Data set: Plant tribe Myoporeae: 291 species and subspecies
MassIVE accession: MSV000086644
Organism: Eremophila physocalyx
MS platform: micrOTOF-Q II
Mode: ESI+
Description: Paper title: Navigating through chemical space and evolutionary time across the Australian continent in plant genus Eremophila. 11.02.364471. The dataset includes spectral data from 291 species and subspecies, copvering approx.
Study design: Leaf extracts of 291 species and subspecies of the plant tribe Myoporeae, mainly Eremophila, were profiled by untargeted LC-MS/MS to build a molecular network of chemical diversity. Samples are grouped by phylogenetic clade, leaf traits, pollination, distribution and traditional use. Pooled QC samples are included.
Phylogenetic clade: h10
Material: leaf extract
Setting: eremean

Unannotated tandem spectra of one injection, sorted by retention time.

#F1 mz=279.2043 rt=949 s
65.038   8.6, 67.053   73.6, 67.085   3.4, 68.058   4.3,
69.066   5.6, 79.052   15.3, 81.069   100.0, 82.077   5.5,
83.084   6.2, 91.056   3.8, 93.069   17.6, 95.086   73.5,
96.088   14.0, 107.086   11.9, 109.100   26.2, 119.084   8.6,
121.101   10.5, 123.116   12.2, 131.088   4.3, 135.116   7.0,
137.137   8.2, 145.096   4.2

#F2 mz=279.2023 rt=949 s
67.054   70.9, 68.058   3.7, 69.069   10.9, 79.056   15.4,
81.070   100.0, 82.075   7.7, 83.051   4.0, 83.085   5.7,
93.069   18.4, 95.085   72.4, 96.090   7.9, 105.070   5.6,
107.087   10.1, 109.101   32.3, 121.103   9.2, 123.083   6.1,
123.117   15.3, 124.128   4.1, 135.113   5.6, 137.128   7.5,
149.094   4.6, 149.133   5.9

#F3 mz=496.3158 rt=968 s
86.098   4.7, 104.106   54.4, 184.073   100.0, 185.072   4.4,
219.139   6.7, 231.152   4.1, 233.158   12.4, 236.137   4.2,
355.337   4.4, 478.306   4.5

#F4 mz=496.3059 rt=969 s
86.098   7.2, 104.107   52.7, 184.072   100.0, 185.077   16.2,
215.135   5.2, 236.161   4.2, 287.187   4.6, 421.228   4.1,
439.268   5.2, 461.283   7.1, 478.316   5.2, 479.339   7.4

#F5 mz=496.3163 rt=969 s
60.082   5.0, 104.107   66.8, 107.083   5.5, 184.072   100.0,
185.077   4.8, 233.153   5.8, 247.157   4.9, 249.158   4.8,
313.283   5.0, 479.331   6.5, 481.260   5.3

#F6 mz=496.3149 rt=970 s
86.097   9.2, 104.107   83.7, 111.047   6.4, 135.112   5.0,
184.072   100.0, 184.132   6.0, 185.083   9.5, 187.152   6.3,
201.113   5.1, 233.149   9.9, 265.305   4.8, 313.253   4.7,
478.290   7.4

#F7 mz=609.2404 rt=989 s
317.205   100.0

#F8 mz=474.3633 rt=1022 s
71.086   23.9, 236.149   100.0, 456.379   75.7

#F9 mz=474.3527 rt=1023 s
236.145   100.0, 259.200   19.3, 314.271   13.5, 456.377   49.6

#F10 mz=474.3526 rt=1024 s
93.070   18.9, 99.037   20.5, 236.153   100.0, 237.153   36.0,
275.161   20.8, 456.362   42.8, 457.372   32.6

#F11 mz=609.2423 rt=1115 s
176.127   89.1, 357.218   94.5, 459.031   100.0, 591.324   98.2,
606.252   92.7, 607.248   96.4

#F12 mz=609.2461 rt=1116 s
553.357   100.0
